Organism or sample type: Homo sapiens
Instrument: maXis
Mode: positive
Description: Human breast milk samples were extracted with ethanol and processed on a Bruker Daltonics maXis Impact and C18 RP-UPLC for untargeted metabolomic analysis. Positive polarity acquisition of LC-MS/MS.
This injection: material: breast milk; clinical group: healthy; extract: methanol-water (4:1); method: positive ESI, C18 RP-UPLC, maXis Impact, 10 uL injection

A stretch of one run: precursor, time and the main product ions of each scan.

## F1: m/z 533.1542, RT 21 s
pk 182.032 15, pk 191.038 40, pk 200.044 23, pk 242.055 5, pk 261.027 9, pk 263.058 26, pk 272.064 41, pk 279.038 9, pk 281.070 27, pk 321.049 15, pk 332.084 5, pk 344.087 10, pk 353.091 44, pk 354.095 6, pk 362.096 100, pk 363.099 9, pk 381.069 6

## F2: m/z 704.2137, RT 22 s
pk 163.059 11, pk 353.091 5, pk 362.096 33, pk 365.105 100, pk 366.108 6

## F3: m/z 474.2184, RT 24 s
pk 86.097 28, pk 114.067 8, pk 131.089 5, pk 132.078 5, pk 132.102 100, pk 133.120 5, pk 134.045 24, pk 135.022 5, pk 145.047 20, pk 152.982 6, pk 163.059 7, pk 220.089 6, pk 226.072 5, pk 279.034 4, pk 365.099 11

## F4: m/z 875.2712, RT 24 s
pk 353.091 5, pk 362.096 100, pk 363.101 7, pk 533.153 12, pk 533.655 6

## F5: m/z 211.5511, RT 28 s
pk 88.954 9, pk 97.027 24, pk 98.975 100, pk 101.022 10, pk 110.976 13, pk 111.975 8, pk 116.984 43, pk 124.987 12, pk 128.986 17, pk 134.996 32, pk 140.983 14, pk 143.001 15, pk 146.999 15, pk 152.982 12, pk 153.006 39, pk 153.971 9, pk 159.002 13, pk 165.010 18, pk 177.013 12, pk 201.006 12, pk 207.014 9, pk 209.019 9

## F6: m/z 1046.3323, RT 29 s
pk 325.113 4, pk 362.096 100, pk 363.103 6, pk 365.104 13, pk 533.156 35, pk 533.656 21, pk 534.159 5

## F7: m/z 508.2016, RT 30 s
pk 103.055 4, pk 107.048 5, pk 120.080 88, pk 121.081 9, pk 166.086 100, pk 167.088 10, pk 191.043 8, pk 261.023 5, pk 365.108 28

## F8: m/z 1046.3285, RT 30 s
pk 325.114 5, pk 362.096 100, pk 363.098 7, pk 365.105 14, pk 533.155 49, pk 533.657 15, pk 534.158 4

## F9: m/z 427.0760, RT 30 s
pk 124.995 5, pk 135.000 4, pk 140.987 4, pk 152.985 8, pk 170.995 16, pk 177.005 5, pk 182.997 4, pk 185.010 8, pk 189.008 9, pk 191.039 9, pk 200.047 5, pk 201.005 17, pk 203.020 12, pk 219.016 10, pk 237.029 19, pk 261.026 51, pk 262.032 6, pk 263.053 6, pk 277.002 5, pk 279.038 100, pk 297.044 8, pk 321.045 11

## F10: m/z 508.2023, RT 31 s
pk 120.079 100, pk 121.089 8, pk 131.048 5, pk 138.049 7, pk 140.981 6, pk 149.081 5, pk 162.033 10, pk 166.085 43, pk 189.001 7, pk 201.009 6, pk 221.019 7, pk 223.015 5, pk 261.036 15, pk 279.037 26, pk 291.923 6, pk 302.029 5, pk 321.074 6, pk 349.113 5, pk 353.091 9, pk 365.106 49, pk 417.057 6, pk 443.072 5

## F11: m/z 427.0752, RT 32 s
pk 98.976 7, pk 144.024 5, pk 146.995 6, pk 161.011 11, pk 170.995 13, pk 172.987 6, pk 177.005 13, pk 184.991 7, pk 189.003 10, pk 194.995 6, pk 195.017 5, pk 201.008 12, pk 203.025 7, pk 207.015 7, pk 213.003 6, pk 219.015 10, pk 237.029 11, pk 261.027 52, pk 263.058 8, pk 279.039 100, pk 280.044 12, pk 321.052 7

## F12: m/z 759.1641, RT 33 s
pk 98.973 6, pk 170.993 6, pk 261.028 30, pk 262.025 6, pk 279.038 34, pk 321.049 78, pk 322.055 10, pk 323.045 7, pk 351.063 6, pk 393.065 9, pk 417.047 38, pk 418.048 12, pk 419.052 6, pk 435.058 41, pk 436.060 17, pk 437.047 10, pk 441.084 9, pk 467.119 6, pk 483.101 100, pk 484.106 17, pk 603.143 48, pk 604.142 13

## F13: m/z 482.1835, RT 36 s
pk 114.090 6, pk 132.001 6, pk 140.066 100, pk 141.066 5, pk 179.985 7, pk 186.990 4, pk 189.018 5, pk 190.023 5, pk 200.047 10, pk 201.012 8, pk 214.997 6, pk 216.977 7, pk 217.033 5, pk 225.032 8, pk 261.028 15, pk 276.998 15, pk 279.035 5, pk 290.134 5, pk 297.043 5, pk 298.051 6, pk 301.014 5, pk 306.039 7

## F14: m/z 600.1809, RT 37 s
pk 213.009 6, pk 240.025 7, pk 243.005 8, pk 258.048 6, pk 258.071 7, pk 261.042 10, pk 276.034 6, pk 276.076 30, pk 277.073 6, pk 279.040 20, pk 294.082 10, pk 310.015 12, pk 321.043 12, pk 365.100 6, pk 417.055 8, pk 430.059 6, pk 451.061 9, pk 462.130 12, pk 480.138 100, pk 481.142 19, pk 482.180 7, pk 540.161 6

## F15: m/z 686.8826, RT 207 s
pk 119.081 47, pk 183.147 56, pk 195.075 54, pk 202.116 15, pk 205.117 23, pk 211.145 53, pk 212.102 20, pk 230.113 100, pk 252.109 20, pk 282.182 33, pk 308.184 23, pk 365.206 38, pk 365.705 22, pk 379.172 17, pk 413.732 28, pk 415.250 15, pk 448.232 33, pk 456.277 19, pk 519.273 15, pk 572.326 24, pk 572.832 15, pk 615.365 19

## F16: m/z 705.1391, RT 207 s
pk 97.076 6, pk 183.147 13, pk 229.154 100, pk 230.155 13, pk 271.183 6, pk 338.132 8, pk 360.902 7, pk 428.214 7, pk 511.573 6, pk 558.555 7, pk 571.158 7, pk 588.348 7, pk 588.682 6, pk 625.861 6, pk 640.367 7, pk 641.116 7, pk 644.006 39, pk 645.023 7, pk 656.820 7, pk 661.930 7, pk 688.065 7, pk 693.376 7

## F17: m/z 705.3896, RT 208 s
pk 112.083 10, pk 167.084 7, pk 183.153 8, pk 208.107 8, pk 226.151 7, pk 229.153 100, pk 230.156 7, pk 358.123 7, pk 366.196 7, pk 378.973 8, pk 432.021 12, pk 448.743 7, pk 464.275 7, pk 545.190 6, pk 550.004 6, pk 552.051 7, pk 577.422 6, pk 591.317 8, pk 623.035 7, pk 644.024 10, pk 645.011 7, pk 649.363 7

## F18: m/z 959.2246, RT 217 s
pk 84.047 8, pk 86.109 6, pk 183.148 40, pk 211.142 33, pk 215.135 6, pk 268.166 6, pk 286.174 100, pk 287.175 6, pk 337.115 10, pk 381.918 8, pk 400.104 7, pk 537.947 6, pk 589.790 6, pk 730.622 6, pk 774.370 6, pk 826.088 7, pk 858.656 7, pk 858.915 7, pk 859.407 6, pk 912.920 6, pk 945.130 6, pk 946.356 8

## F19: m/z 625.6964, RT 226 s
pk 331.952 6, pk 393.970 5, pk 540.009 9, pk 541.001 11, pk 559.022 4, pk 622.027 45, pk 623.032 100, pk 624.036 17

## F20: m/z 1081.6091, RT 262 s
pk 169.133 50, pk 183.148 61, pk 197.127 52, pk 205.116 34, pk 280.166 46, pk 298.173 49, pk 390.225 45, pk 408.225 42, pk 425.748 69, pk 426.241 100, pk 448.232 36, pk 482.292 49, pk 538.830 39, pk 572.327 56, pk 691.353 33, pk 729.402 52, pk 784.943 63, pk 850.482 36, pk 862.478 40, pk 894.538 33, pk 918.845 40, pk 933.505 42

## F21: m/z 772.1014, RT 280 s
pk 110.071 21, pk 116.068 6, pk 120.080 20, pk 166.064 6, pk 211.145 9, pk 217.089 6, pk 223.151 10, pk 226.116 55, pk 226.155 7, pk 229.155 100, pk 230.154 11, pk 235.111 14, pk 263.103 7, pk 311.213 6, pk 339.200 17, pk 460.221 7, pk 555.310 7, pk 601.300 11, pk 608.355 8, pk 609.020 6, pk 750.422 6, pk 750.908 8

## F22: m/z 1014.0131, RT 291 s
pk 183.151 29, pk 200.141 24, pk 211.146 24, pk 212.141 22, pk 226.117 100, pk 226.157 24, pk 252.106 21, pk 261.127 21, pk 323.170 20, pk 354.176 54, pk 355.233 24, pk 429.757 18, pk 436.255 38, pk 448.227 19, pk 453.242 21, pk 485.225 19, pk 511.286 20, pk 624.375 37, pk 625.377 19, pk 697.370 31, pk 812.440 18, pk 946.528 20

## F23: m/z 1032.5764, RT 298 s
pk 101.070 11, pk 171.148 18, pk 183.150 23, pk 198.126 13, pk 199.147 12, pk 204.085 11, pk 211.146 25, pk 226.117 100, pk 227.119 11, pk 230.115 11, pk 242.149 14, pk 245.123 11, pk 257.123 15, pk 323.173 16, pk 324.173 13, pk 408.260 11, pk 436.249 19, pk 453.239 10, pk 458.254 19, pk 668.401 11, pk 697.387 14, pk 893.509 15

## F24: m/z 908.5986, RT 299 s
pk 110.071 20, pk 169.131 35, pk 171.149 39, pk 183.148 55, pk 184.151 18, pk 197.127 32, pk 198.122 28, pk 199.107 18, pk 199.143 26, pk 211.143 65, pk 226.119 100, pk 226.152 22, pk 227.119 15, pk 310.213 14, pk 312.225 16, pk 323.172 22, pk 327.170 15, pk 354.176 39, pk 440.243 15, pk 507.221 23, pk 511.279 17, pk 624.369 20

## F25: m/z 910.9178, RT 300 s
pk 110.071 13, pk 169.130 19, pk 183.148 41, pk 198.124 18, pk 199.141 28, pk 211.142 37, pk 226.118 100, pk 226.155 17, pk 227.116 17, pk 268.130 15, pk 309.158 14, pk 312.228 11, pk 323.174 19, pk 339.195 18, pk 354.175 21, pk 409.276 14, pk 420.225 11, pk 436.254 15, pk 453.248 12, pk 508.350 13, pk 511.292 11, pk 606.358 12

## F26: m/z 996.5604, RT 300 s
pk 119.079 12, pk 183.149 48, pk 197.125 13, pk 198.122 12, pk 200.142 13, pk 211.143 20, pk 226.119 100, pk 228.136 13, pk 233.126 12, pk 242.147 17, pk 243.143 13, pk 257.120 13, pk 282.172 13, pk 309.154 22, pk 323.176 25, pk 324.234 16, pk 354.173 14, pk 396.226 12, pk 436.257 12, pk 507.220 25, pk 624.373 20, pk 661.880 12

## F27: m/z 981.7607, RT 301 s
pk 110.070 25, pk 129.100 15, pk 169.133 16, pk 183.147 53, pk 197.129 16, pk 205.118 18, pk 211.145 37, pk 226.119 100, pk 226.152 18, pk 252.111 15, pk 309.153 12, pk 323.172 24, pk 325.191 16, pk 327.166 21, pk 354.180 21, pk 436.251 28, pk 448.228 12, pk 493.285 13, pk 511.285 23, pk 624.367 18, pk 697.367 14, pk 862.463 16

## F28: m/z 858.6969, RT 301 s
pk 115.086 14, pk 171.150 17, pk 183.149 40, pk 197.128 15, pk 198.122 13, pk 211.142 44, pk 217.134 20, pk 226.118 100, pk 227.102 12, pk 227.118 12, pk 280.166 11, pk 298.177 12, pk 309.154 16, pk 323.174 22, pk 325.187 13, pk 354.177 22, pk 436.254 16, pk 464.232 12, pk 507.218 15, pk 604.340 13, pk 624.375 14, pk 640.377 14

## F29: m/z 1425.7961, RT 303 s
pk 183.148 51, pk 198.123 27, pk 211.144 39, pk 226.118 100, pk 226.148 18, pk 309.156 25, pk 323.170 39, pk 327.171 21, pk 408.262 37, pk 422.243 17, pk 436.256 95, pk 437.262 24, pk 440.259 16, pk 470.243 23, pk 511.283 32, pk 598.305 28, pk 624.372 38, pk 625.370 18, pk 626.379 19, pk 640.375 16, pk 697.374 19, pk 1190.664 20

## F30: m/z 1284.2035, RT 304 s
pk 169.136 19, pk 183.148 57, pk 199.140 19, pk 211.141 60, pk 226.119 100, pk 323.175 24, pk 325.189 20, pk 327.167 18, pk 339.209 24, pk 356.186 19, pk 410.232 19, pk 436.258 44, pk 507.223 20, pk 511.285 25, pk 598.298 26, pk 624.376 29, pk 640.376 18, pk 641.389 19, pk 1015.826 27, pk 1016.084 21, pk 1016.314 20, pk 1059.615 25
